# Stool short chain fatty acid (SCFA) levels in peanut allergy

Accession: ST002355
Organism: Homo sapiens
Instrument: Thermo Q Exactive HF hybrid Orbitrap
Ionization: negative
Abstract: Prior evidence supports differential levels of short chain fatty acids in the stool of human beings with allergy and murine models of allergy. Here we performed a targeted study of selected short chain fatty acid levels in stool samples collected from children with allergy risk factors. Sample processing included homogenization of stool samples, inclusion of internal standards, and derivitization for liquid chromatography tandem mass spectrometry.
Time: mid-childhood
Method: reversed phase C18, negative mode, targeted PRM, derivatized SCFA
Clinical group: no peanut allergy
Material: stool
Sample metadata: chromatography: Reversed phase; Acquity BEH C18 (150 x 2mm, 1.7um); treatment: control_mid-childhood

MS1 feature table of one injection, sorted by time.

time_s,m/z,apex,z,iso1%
410,215.0094,1.6e4,-,-
410,163.8967,1.2e4,-,-
410,271.9247,6.6e3,-,-
410,178.9935,5.2e3,-,-
411,212.0198,3.1e4,-,-
411,252.0627,2.9e4,-,-
411,174.9153,2.3e4,-,-
411,219.9499,7.7e3,-,-
411,168.9232,7.3e3,-,-
411,180.8122,6.7e3,-,-
411,363.8891,5.2e3,-,-
411,189.0164,4.9e3,-,-
411,334.1414,1.4e4,-,-
411,282.9538,1.3e4,-,-
411,185.9155,7.0e3,-,-
411,280.0942,6.1e3,-,-
411,235.8631,1.0e4,-,-
411,180.9303,1.0e4,-,-
411,277.0672,9.3e3,-,-
411,193.0502,6.5e3,-,-
412,310.9985,1.6e4,-,-
412,314.8742,1.0e4,-,-
412,339.9662,1.7e4,-,-
412,324.0840,1.6e4,-,-
412,401.9260,1.4e4,-,-
413,349.9952,1.6e4,-,-
413,204.9663,1.4e4,-,-
413,349.0795,2.5e4,-,-
413,379.9224,2.2e4,-,-
413,383.0175,2.0e4,-,-
413,197.1089,1.9e4,-,-
414,424.0195,2.9e4,-,-
414,277.0970,2.6e4,-,-
414,356.0317,2.4e4,-,-
414,487.9853,2.3e4,-,-
414,288.9537,2.1e4,-,-
414,317.1519,1.5e4,-,-
414,311.0815,3.1e4,-,-
414,313.9905,2.7e4,-,-
414,252.0751,2.6e4,-,-
414,331.0404,2.5e4,-,-
414,294.9536,2.4e4,-,-
414,354.0326,2.2e4,-,-
415,359.0354,2.5e4,-,-
415,337.9695,2.4e4,-,-
415,320.0239,1.9e4,-,-
415,429.2223,1.6e4,-,-
415,178.0252,1.6e4,-,-
415,352.9197,1.5e4,-,-
415,389.0250,1.3e4,-,-
415,289.1205,3.2e4,-,-
415,232.9318,1.9e4,-,-
415,169.0914,2.4e4,-,-
415,304.1443,1.4e4,-,-
416,248.9188,2.1e4,-,-
416,292.9870,1.8e4,-,-
416,250.9648,1.7e4,-,-
416,244.9478,2.4e4,-,-
416,286.9701,1.9e4,-,-
416,334.9116,1.8e4,-,-
416,199.9360,1.8e4,-,-
416,248.9000,2.7e4,-,-
416,213.1410,2.3e4,-,-
416,282.9367,2.2e4,-,-
416,308.9166,2.1e4,-,-
416,327.9742,1.6e4,-,-
416,282.9499,1.6e4,-,-
417,152.0457,1.8e4,-,-
417,343.8675,1.6e4,-,-
417,245.0467,2.5e4,-,-
417,218.3208,2.3e4,-,-
417,442.1238,1.6e4,-,-
417,322.9047,1.4e4,-,-
417,298.1047,2.3e4,-,-
417,325.8627,1.2e4,-,-
417,244.9854,2.8e4,-,-
417,289.9973,2.5e4,-,-
417,442.8945,1.8e4,-,-
417,187.9413,1.7e4,-,-
417,288.9536,1.7e4,-,-
417,203.2182,1.5e4,-,-
417,438.8744,1.4e4,-,-
417,188.1004,1.3e4,-,-
417,356.9411,1.1e4,-,-
417,194.9882,9.9e3,-,-
417,410.9545,9.5e3,-,-
418,287.9993,1.6e4,-,-
418,488.9707,1.5e4,-,-
418,255.9508,1.4e4,-,-
418,455.1276,1.1e4,-,-
418,272.0657,8.8e3,-,-
418,344.9639,7.6e3,-,-
418,305.9716,2.4e4,-,-
418,176.8167,1.8e4,-,-
418,154.9897,1.7e4,-,-
418,436.8776,1.6e4,-,-
418,200.9977,1.3e4,-,-
418,344.0480,1.2e4,-,-
418,159.0654,1.0e4,-,-
418,230.8869,9.5e3,-,-
418,188.9071,9.2e3,-,-
418,402.8992,7.7e3,-,-
418,272.9445,6.8e3,-,-
418,342.9667,2.1e4,-,-
418,307.9695,1.7e4,-,-
418,308.9591,1.5e4,-,-
418,356.8310,9.3e3,-,-
418,295.9056,7.2e3,-,-
419,325.9014,1.7e4,-,-
419,181.0156,1.3e4,-,-
419,342.9479,1.0e4,-,-
419,182.9211,9.8e3,-,-
419,389.8923,9.1e3,-,-
419,222.9835,7.4e3,-,-
419,241.8825,1.9e4,-,-
419,370.8871,1.7e4,-,-
419,163.9406,9.1e3,-,-
419,237.9245,7.1e3,-,-
419,187.8883,6.3e3,-,-
419,249.0302,5.6e3,-,-
419,344.9794,6.0e3,-,-
419,380.9232,5.7e3,-,-
419,215.0096,2.2e4,-,-
419,162.0189,1.7e4,-,-
419,171.0656,1.6e4,-,-
419,218.9701,7.6e3,-,-
419,280.9385,5.8e3,-,-
419,237.9560,5.5e3,-,-
419,178.9935,5.2e3,-,-
420,174.9962,2.6e4,-,-
420,362.8760,1.9e4,-,-
420,277.8769,1.1e4,-,-
420,235.8633,8.4e3,-,-
420,193.0501,8.0e3,-,-
420,254.9417,6.4e3,-,-
420,322.9140,6.4e3,-,-
420,166.9426,5.9e3,-,-
420,160.9147,5.2e3,-,-
420,199.9209,5.2e3,-,-
420,294.8854,1.3e4,-,-
420,164.0458,8.3e3,-,-
420,290.8737,7.7e3,-,-
420,151.0392,6.2e3,-,-
420,237.9076,5.6e3,-,-
420,481.8772,5.1e3,-,-
420,174.9151,2.5e4,-,-
420,180.9302,1.1e4,-,-
420,226.9275,9.7e3,-,-
420,321.9428,9.4e3,-,-
420,172.9290,5.8e3,-,-
420,242.8774,5.7e3,-,-
420,173.1178,5.7e3,-,-
420,354.8969,5.6e3,-,-
421,292.9092,1.1e4,-,-
421,172.9819,7.7e3,-,-
421,444.8917,5.3e3,-,-
421,168.9232,5.1e3,-,-
421,373.0723,4.8e3,-,-
421,230.8998,8.9e3,-,-
421,352.8726,5.6e3,-,-
421,498.8492,5.0e3,-,-
422,267.8482,6.4e3,-,-
422,360.9748,6.2e3,-,-
422,415.8670,5.9e3,-,-
422,350.8587,5.7e3,-,-
422,193.9262,5.3e3,-,-
422,399.9203,1.5e4,-,-
422,375.8440,7.9e3,-,-
422,272.9545,6.1e3,-,-
422,284.9322,5.3e3,-,-
423,335.1001,9.2e3,-,-
423,184.9498,5.4e3,-,-
423,254.9265,5.4e3,-,-
423,242.8755,8.1e3,-,-
423,216.9370,5.7e3,-,-
423,292.8707,5.2e3,-,-
423,271.9021,5.1e3,-,-
423,199.8990,8.2e3,-,-
423,341.0895,5.9e3,-,-
424,294.9151,5.5e3,-,-
424,295.8820,5.4e3,-,-
424,254.9417,5.1e3,-,-
424,160.8412,5.1e3,-,-
424,390.8924,5.1e3,-,-
424,220.9127,5.1e3,-,-
424,333.1208,4.9e3,-,-
424,478.1253,8.0e3,-,-
424,204.9366,5.0e3,-,-
424,296.0890,9.6e3,-,-
424,165.9299,5.5e3,-,-
425,354.8961,5.3e3,-,-
425,276.9224,5.9e3,-,-
425,239.1229,5.6e3,-,-
425,453.9270,5.5e3,-,-
425,237.8975,5.0e3,-,-
425,250.1450,9.8e3,-,-
425,343.8939,5.8e3,-,-
425,274.9605,5.5e3,-,-
425,198.9222,5.3e3,-,-
425,463.8965,8.6e3,-,-
